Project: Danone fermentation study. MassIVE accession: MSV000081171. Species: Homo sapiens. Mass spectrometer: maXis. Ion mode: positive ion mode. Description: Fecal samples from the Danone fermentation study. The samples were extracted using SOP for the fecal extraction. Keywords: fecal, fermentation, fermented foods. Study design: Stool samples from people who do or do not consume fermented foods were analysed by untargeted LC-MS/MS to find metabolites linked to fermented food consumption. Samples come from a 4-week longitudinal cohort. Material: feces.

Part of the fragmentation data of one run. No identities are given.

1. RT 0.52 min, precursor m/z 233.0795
high (>50%): [233.077]
mid (10-50%): [105.036; 209.071]
low (<10%): [132.076; 132.104; 134.060; 137.048; 139.075; 141.052; 148.119; 158.060; 166.028; 173.017; 178.936; 185.071; 186.160; 187.064; 188.122; 190.033; 191.048; 215.024; 215.099]

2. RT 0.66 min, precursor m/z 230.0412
high (>50%): [215.091]
mid (10-50%): [86.097; 86.892; 105.033; 124.083; 127.038; 130.090; 131.974; 133.017; 144.060; 147.078; 167.073; 171.115; 179.956; 186.144; 188.080; 189.027; 198.054; 207.959; 211.075; 219.032; 230.041]

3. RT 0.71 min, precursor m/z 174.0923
high (>50%): [174.093]
mid (10-50%): [155.019]
low (<10%): [95.053; 95.083; 129.094; 131.075; 131.964; 144.084; 145.086; 149.030; 150.011; 155.001; 160.985; 162.032; 171.036]

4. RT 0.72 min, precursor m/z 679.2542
high (>50%): [337.105; 365.137]
mid (10-50%): [338.112; 366.141]
low (<10%): [165.082; 244.107; 279.148; 301.038; 319.956; 332.186; 346.037; 347.925; 365.087; 410.033; 420.853; 474.539; 478.202; 509.656; 559.635; 561.576; 578.939; 611.158]

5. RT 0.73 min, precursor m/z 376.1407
high (>50%): [376.137]
mid (10-50%): [105.031; 149.058; 150.060; 254.069]
low (<10%): [137.025; 166.082; 168.102; 169.087; 196.062; 200.055; 206.978; 210.041; 218.108; 227.074; 234.095; 256.034; 272.087; 276.076; 287.068; 318.103; 337.109]

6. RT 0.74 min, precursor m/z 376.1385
high (>50%): [376.139]
mid (10-50%): [149.057; 257.071; 374.188]
low (<10%): [105.033; 133.063; 140.059; 145.024; 160.992; 171.118; 215.011; 222.066; 226.044; 242.053; 247.050; 256.057; 273.087; 300.044; 306.199; 344.108; 353.019; 374.111]

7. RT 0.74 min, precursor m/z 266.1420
high (>50%): [266.138]
mid (10-50%): [165.100; 166.087; 167.091]
low (<10%): [139.003; 179.006; 179.118; 181.040; 188.075; 197.011; 200.064; 200.917; 207.110; 209.077; 212.108; 215.021; 218.135; 219.123; 247.104; 256.939; 260.045; 261.063]

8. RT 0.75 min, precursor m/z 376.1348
high (>50%): [376.138]
mid (10-50%): [149.060; 256.064]
low (<10%): [150.055; 151.057; 152.103; 163.074; 173.075; 212.070; 236.030; 255.057; 261.033; 268.123; 270.001; 272.097; 283.042; 285.069; 286.943; 355.212; 359.102; 361.430; 374.160]

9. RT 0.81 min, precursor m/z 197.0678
high (>50%): [197.069]
mid (10-50%): [105.034; 140.045]
low (<10%): [81.031; 96.055; 97.037; 97.991; 111.042; 128.987; 133.082; 149.039; 150.963; 152.076; 154.133; 154.946; 157.998; 158.058; 165.058; 173.000; 173.030; 175.122; 179.122]

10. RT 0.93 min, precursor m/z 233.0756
high (>50%): [105.029; 209.060]
mid (10-50%): [82.069; 118.920; 160.991; 164.062; 172.050; 177.106; 178.999; 193.026; 197.016; 197.090; 199.121; 200.031; 201.107; 201.930; 213.028; 215.005; 216.142]

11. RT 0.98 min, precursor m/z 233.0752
high (>50%): [233.078]
mid (10-50%): [105.032]
low (<10%): [84.962; 99.043; 104.979; 111.045; 152.902; 153.093; 158.926; 161.105; 163.077; 179.001; 188.083; 197.012; 201.931; 205.000; 209.066; 215.023; 218.069; 226.995]

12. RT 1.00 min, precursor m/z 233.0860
high (>50%): [105.034; 209.065; 215.023]
mid (10-50%): [84.044; 97.061; 99.083; 100.076; 133.947; 157.056; 160.995; 168.036; 179.999; 190.961; 194.094; 198.014; 200.079; 207.041; 212.052; 218.072; 218.963; 220.059; 227.964]

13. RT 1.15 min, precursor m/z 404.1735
high (>50%): [404.171]
mid (10-50%): [150.055; 304.125; 308.046]
low (<10%): [153.055; 181.041; 211.002; 214.930; 223.029; 256.058; 264.001; 267.032; 270.043; 272.096; 289.116; 295.992; 317.077; 351.076; 361.151; 365.947; 366.862; 387.115]

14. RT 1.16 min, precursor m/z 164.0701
high (>50%): [164.070]
mid (10-50%): [105.033; 122.058]
low (<10%): [77.005; 106.037; 119.038; 124.035; 127.944; 137.012; 137.094; 145.049; 146.054; 148.035; 151.040; 159.048]

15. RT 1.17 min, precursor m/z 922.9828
high (>50%): [677.977; 789.991]
mid (10-50%): [185.951; 245.939; 246.919; 247.938; 321.930; 339.943; 341.933; 433.941; 453.948; 546.958; 565.964; 657.969; 678.974; 790.996]
low (<10%): [157.095; 250.919; 319.938; 545.954; 566.948; 655.977]

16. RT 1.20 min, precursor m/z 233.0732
high (>50%): [105.034; 209.065; 218.071]
mid (10-50%): [105.016; 128.982; 133.048; 160.989; 163.076; 178.996; 181.084; 186.872; 197.007; 200.069; 210.929; 210.955; 215.030; 216.943; 226.180; 230.067]

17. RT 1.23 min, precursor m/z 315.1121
high (>50%): [149.060]
mid (10-50%): [105.033; 150.063]

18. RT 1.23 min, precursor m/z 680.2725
high (>50%): [365.137]
mid (10-50%): [337.107; 366.138]
low (<10%): [238.042; 260.069; 279.152; 296.852; 319.837; 338.112; 365.091; 377.767; 389.874; 439.173; 441.302; 464.040; 476.341; 501.960; 520.138; 538.191; 589.352; 630.346; 638.417]

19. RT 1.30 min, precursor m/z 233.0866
high (>50%): [105.042; 145.017; 183.991; 197.012; 209.042; 209.060]
mid (10-50%): [97.065; 105.033; 115.039; 144.071; 154.086; 157.014; 188.927; 205.009]

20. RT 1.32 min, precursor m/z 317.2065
high (>50%): [149.060]
mid (10-50%): [105.035; 150.065]
low (<10%): [86.083; 106.032; 140.971; 172.134; 317.209]

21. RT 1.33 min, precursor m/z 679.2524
high (>50%): [365.135]
mid (10-50%): [337.107; 338.108; 366.140]
low (<10%): [120.012; 139.037; 221.106; 243.099; 246.127; 291.085; 346.019; 363.283; 367.157; 368.120; 374.030; 425.209; 427.929; 429.127; 449.042; 451.058; 463.515; 590.111]

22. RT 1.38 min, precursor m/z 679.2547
high (>50%): [337.106; 365.136]
mid (10-50%): [366.142]
low (<10%): [275.035; 313.054; 338.074; 338.106; 345.065; 347.187; 362.896; 364.891; 366.101; 367.149; 371.042; 407.059; 423.134; 433.145; 436.104; 451.027; 451.058; 513.302; 655.968]

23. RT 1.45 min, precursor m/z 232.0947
high (>50%): [105.033; 144.046; 155.069; 186.022; 193.024; 217.167; 232.093]
mid (10-50%): [128.966; 133.099; 136.077; 143.994; 149.991; 156.046; 160.992; 162.098; 209.061; 210.074; 213.071; 229.010]

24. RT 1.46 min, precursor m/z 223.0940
high (>50%): [223.093]
mid (10-50%): [139.030; 172.952]
low (<10%): [105.033; 122.093; 148.029; 160.995; 164.041; 180.945; 181.987; 199.049; 200.011; 200.948; 216.964; 220.136]

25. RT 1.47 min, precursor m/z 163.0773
high (>50%): [163.076]
mid (10-50%): [105.033; 135.047; 140.059]
low (<10%): [95.051; 114.969; 140.983; 151.057]

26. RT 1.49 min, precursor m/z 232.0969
high (>50%): [105.035; 179.003; 232.094]
mid (10-50%): [79.054; 107.051; 112.009; 120.027; 127.074; 142.064; 153.056; 160.981; 162.007; 172.036; 178.022; 191.004; 199.107; 204.025; 208.973; 209.066; 215.029; 216.010; 218.070]

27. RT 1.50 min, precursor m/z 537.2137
high (>50%): [337.106]
mid (10-50%): [225.111; 338.103]
low (<10%): [223.094; 254.055; 255.021; 265.940; 283.053; 301.106; 327.119; 335.104; 337.727; 338.067; 339.115; 344.780; 418.477; 435.043; 454.097; 455.085; 466.543; 488.037; 498.395]

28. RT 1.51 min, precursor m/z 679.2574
high (>50%): [337.105; 365.136]
mid (10-50%): [338.109; 366.141; 367.143]
low (<10%): [119.057; 201.157; 291.081; 300.889; 308.029; 348.109; 365.061; 371.082; 384.993; 433.888; 457.491; 465.533; 521.985; 523.179; 530.846; 578.544; 632.362]

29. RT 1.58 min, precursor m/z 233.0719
high (>50%): [105.032; 209.066]
mid (10-50%): [98.062; 118.941; 123.042; 132.049; 140.040; 146.108; 197.016; 214.918; 219.014; 221.793]

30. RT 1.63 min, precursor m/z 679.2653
high (>50%): [365.135]
mid (10-50%): [337.102; 366.140]
low (<10%): [187.066; 207.011; 230.973; 251.031; 271.114; 317.368; 319.114; 338.101; 350.960; 382.046; 387.367; 502.032; 509.076; 518.923; 631.084]

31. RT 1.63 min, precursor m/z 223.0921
high (>50%): [223.095]
low (<10%): [114.853; 115.068; 130.942; 134.959; 136.077; 138.091; 161.972; 163.037; 164.875; 167.031; 177.101; 179.005; 179.110; 183.068; 188.973; 190.828; 207.136; 212.108; 213.002; 216.975]

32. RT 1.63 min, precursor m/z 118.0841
high (>50%): [118.086]
mid (10-50%): [115.475]
low (<10%): [99.947; 104.452; 104.609; 104.728]

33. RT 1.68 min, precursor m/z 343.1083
high (>50%): [163.075]
mid (10-50%): [105.036; 164.079; 181.051]
low (<10%): [106.039; 139.036; 146.091; 161.022; 163.040; 182.057; 198.151; 215.080; 255.032; 255.059; 280.034; 297.110; 306.134; 315.016; 317.047; 319.036; 341.116; 341.206]

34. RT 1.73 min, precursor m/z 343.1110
high (>50%): [163.076]
mid (10-50%): [105.033; 164.077]
low (<10%): [149.049; 149.889; 153.056; 162.908; 169.048; 178.120; 183.043; 184.063; 186.045; 192.032; 227.175; 235.053; 237.055; 262.901; 280.067; 282.082; 322.076; 325.086; 341.123]

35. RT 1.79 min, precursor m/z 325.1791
high (>50%): [325.175]
mid (10-50%): [207.117]
low (<10%): [79.055; 106.902; 136.086; 138.035; 146.062; 160.992; 162.053; 165.057; 168.059; 197.066; 199.116; 215.023; 219.042; 223.135; 225.098; 247.125; 269.136; 287.053; 301.042; 303.045]

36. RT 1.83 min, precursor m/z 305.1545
high (>50%): [305.157]
mid (10-50%): [137.059]
low (<10%): [105.035; 116.996; 119.010; 135.083; 137.101; 138.064; 165.048; 189.039; 195.946; 200.146; 243.060; 258.150; 260.176; 261.092; 263.132; 265.020; 266.126; 273.110; 276.061; 276.087]

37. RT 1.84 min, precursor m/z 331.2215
high (>50%): [149.059]
mid (10-50%): [186.149; 331.221]
low (<10%): [86.097; 105.027; 148.989; 150.063; 152.111; 168.138; 177.093; 186.127; 187.151; 192.896; 212.055; 220.934; 224.097; 229.112; 243.123; 250.886; 250.975; 306.090; 310.184]

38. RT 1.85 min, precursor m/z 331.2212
high (>50%): [149.060]
mid (10-50%): [186.147; 331.221]
low (<10%): [77.027; 86.095; 105.034; 149.036; 150.062; 163.039; 164.072; 171.110; 187.152; 214.082; 216.927; 231.050; 232.916; 244.918; 270.188; 290.884; 300.374; 302.053; 315.123]

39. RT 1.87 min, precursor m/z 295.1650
high (>50%): [295.164]
mid (10-50%): [136.081; 177.103; 195.084; 195.113; 200.990]
low (<10%): [89.111; 93.072; 114.037; 133.081; 136.930; 140.046; 169.072; 181.056; 196.115; 203.094; 207.145; 233.086; 240.924; 261.104; 266.938; 272.017]

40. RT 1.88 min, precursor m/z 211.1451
high (>50%): [149.059; 193.132; 211.143]
mid (10-50%): [105.032; 193.109]
low (<10%): [85.102; 99.987; 129.983; 149.008; 165.136; 166.141; 167.036; 167.070; 174.982; 176.053; 176.978; 180.086; 181.129; 187.115; 193.055; 200.101; 203.059]

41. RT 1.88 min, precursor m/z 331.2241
high (>50%): [149.060]
mid (10-50%): [150.064; 186.147; 331.220]
low (<10%): [90.061; 105.035; 116.069; 118.096; 151.102; 162.035; 167.064; 182.075; 185.024; 187.162; 191.112; 209.054; 241.166; 248.933; 285.130; 293.108; 299.069; 304.121]

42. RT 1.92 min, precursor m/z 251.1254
high (>50%): [251.127]
low (<10%): [84.052; 95.047; 105.033; 114.100; 125.071; 139.089; 148.054; 171.077; 179.071; 186.066; 187.042; 190.974; 191.049; 196.982; 204.056; 204.096; 208.062; 210.971; 216.894; 222.137; 224.023]

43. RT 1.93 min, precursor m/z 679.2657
high (>50%): [365.137]
mid (10-50%): [337.103; 366.136]
low (<10%): [142.930; 163.074; 241.198; 324.176; 338.102; 339.111; 342.081; 362.969; 423.134; 427.061; 442.071; 486.081; 579.406; 677.218]

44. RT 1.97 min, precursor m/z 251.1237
high (>50%): [251.126]
low (<10%): [84.960; 107.049; 144.080; 159.115; 169.063; 194.073; 196.048; 204.075; 205.044; 217.080; 218.051; 228.009; 228.936; 233.080; 234.116; 235.098; 239.074]

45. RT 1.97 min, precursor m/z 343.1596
high (>50%): [163.076]
mid (10-50%): [105.032; 283.065]
low (<10%): [96.052; 148.049; 154.059; 162.992; 164.072; 180.008; 201.044; 215.098; 217.048; 223.068; 242.104; 255.065; 261.048; 265.049; 266.053; 309.907; 314.129; 341.117; 341.155]

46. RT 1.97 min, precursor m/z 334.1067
high (>50%): [149.059]
mid (10-50%): [137.061; 150.062; 303.143]
low (<10%): [100.077; 105.031; 163.042; 167.074; 168.081; 175.058; 180.103; 196.053; 197.139; 201.068; 204.103; 235.089; 242.077; 258.079; 258.119; 274.199; 304.136; 316.135]

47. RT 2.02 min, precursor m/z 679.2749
high (>50%): [337.105; 365.136]
mid (10-50%): [338.110; 366.142]
low (<10%): [179.031; 219.032; 239.940; 288.013; 307.114; 336.135; 339.114; 365.080; 367.149; 437.152; 457.988; 462.963; 467.060; 485.968; 498.162; 521.132; 585.210; 625.010]

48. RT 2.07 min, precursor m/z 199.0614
high (>50%): [140.046; 155.070]
mid (10-50%): [95.045; 123.044; 141.051; 170.114; 176.015; 176.976; 181.048; 199.064]
low (<10%): [109.068; 113.024; 123.009; 124.044; 125.001; 125.022; 139.038; 153.051; 167.068; 173.078; 184.928; 192.996]

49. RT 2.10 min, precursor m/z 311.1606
high (>50%): [311.161]
mid (10-50%): [309.175]
low (<10%): [85.029; 149.062; 159.088; 163.070; 170.048; 177.107; 193.098; 207.073; 209.134; 211.106; 212.041; 212.094; 223.088; 225.042; 232.255; 247.063; 248.835; 264.093; 264.117; 293.156]

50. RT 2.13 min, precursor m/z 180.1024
high (>50%): [180.104]
mid (10-50%): [83.046; 126.128; 144.023]
low (<10%): [77.035; 80.038; 101.062; 102.935; 119.086; 123.044; 125.968; 132.043; 135.080; 136.055; 148.080; 150.057; 150.092; 157.039; 157.972; 158.031; 162.050; 171.067]

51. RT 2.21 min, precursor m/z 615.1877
high (>50%): [337.105]
mid (10-50%): [301.074; 338.108]
low (<10%): [301.030; 302.084; 339.111; 437.101]

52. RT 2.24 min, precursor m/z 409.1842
high (>50%): [409.181]
mid (10-50%): [149.063; 233.047; 233.079; 296.146; 407.197]
low (<10%): [110.069; 128.070; 156.067; 167.099; 168.101; 180.078; 202.101; 204.100; 220.055; 243.903; 259.118; 280.870; 294.100; 327.074; 336.238; 376.185]

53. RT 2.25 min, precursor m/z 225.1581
high (>50%): [225.161]
mid (10-50%): [179.159; 207.148; 208.153; 209.118]
low (<10%): [106.067; 119.084; 123.077; 123.109; 135.094; 150.061; 153.055; 161.097; 165.125; 179.982; 185.089; 188.937; 201.061; 208.075; 208.131; 209.065; 215.060]

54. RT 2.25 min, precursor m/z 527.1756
high (>50%): [527.175]
mid (10-50%): [220.068; 329.081; 337.106; 466.184; 497.693]
low (<10%): [116.983; 123.082; 149.092; 179.968; 187.127; 231.103; 269.132; 283.151; 284.004; 284.977; 342.219; 428.118; 460.183; 482.891; 518.983; 522.354]

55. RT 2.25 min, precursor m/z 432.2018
high (>50%): [432.204]
mid (10-50%): [110.064; 151.042; 178.089; 193.079; 207.118; 235.070; 301.076; 307.108; 314.148; 329.686; 370.302; 430.216]
low (<10%): [174.135; 196.153; 214.089; 229.097; 269.146; 279.097; 365.133; 408.047; 409.251]

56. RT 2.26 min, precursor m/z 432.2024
high (>50%): [432.202]
mid (10-50%): [178.089; 184.082; 199.126; 207.121; 275.089; 303.102; 324.124; 326.085; 332.108; 332.143; 335.167; 421.188; 421.724]
low (<10%): [115.075; 149.055; 155.070; 274.129; 306.148; 311.077; 379.147; 411.127]

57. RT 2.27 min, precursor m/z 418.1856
high (>50%): [418.191]
mid (10-50%): [150.055; 256.059; 286.119; 304.118; 400.280; 411.121]
low (<10%): [147.043; 204.042; 209.123; 233.082; 236.150; 251.121; 270.149; 324.102; 327.200; 331.186; 334.094; 335.108; 346.670; 374.121; 416.119]

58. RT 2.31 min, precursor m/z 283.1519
high (>50%): [283.151]
mid (10-50%): [265.143; 268.068; 281.140]
low (<10%): [109.065; 111.081; 135.082; 183.097; 195.183; 208.179; 219.094; 225.141; 228.054; 242.077; 261.070; 265.171; 265.229; 268.270; 271.043; 276.082; 278.871; 279.077]

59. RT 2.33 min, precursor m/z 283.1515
high (>50%): [283.152]
mid (10-50%): [167.069; 225.038; 265.143; 281.113; 281.141]
low (<10%): [93.073; 99.042; 105.038; 114.102; 122.098; 143.054; 173.069; 203.083; 218.088; 240.135; 247.067; 259.078; 262.058; 265.198; 267.062; 268.114]

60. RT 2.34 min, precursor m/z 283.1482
high (>50%): [283.151]
mid (10-50%): [247.116; 265.138]
low (<10%): [83.048; 96.910; 121.024; 137.067; 151.065; 153.046; 157.103; 166.892; 206.044; 215.059; 223.097; 223.133; 261.037; 261.065; 264.093; 265.115; 270.099; 279.083; 281.137]

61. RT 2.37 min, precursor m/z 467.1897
high (>50%): [467.193]
mid (10-50%): [123.047; 183.064; 255.111; 276.987; 282.069; 283.146; 313.080; 319.041; 359.206; 399.695; 422.010; 459.121; 464.209; 465.170]
low (<10%): [168.105; 291.093; 293.014; 369.120; 381.010; 407.181; 430.184]

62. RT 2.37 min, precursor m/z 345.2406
high (>50%): [163.077; 186.150; 345.239]
mid (10-50%): [105.034; 164.078; 168.138]
low (<10%): [86.094; 107.056; 153.028; 160.999; 165.056; 178.094; 181.048; 181.082; 194.970; 197.059; 229.099; 241.082; 280.193; 300.123; 304.083; 343.098]

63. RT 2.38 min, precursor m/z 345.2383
high (>50%): [105.034; 163.075; 186.147]
mid (10-50%): [164.076; 181.048; 187.150; 345.237]
low (<10%): [86.097; 100.077; 112.073; 168.139; 227.061; 238.084; 266.205; 267.064; 285.074; 296.102; 305.060; 308.128; 327.113; 327.204; 343.136]
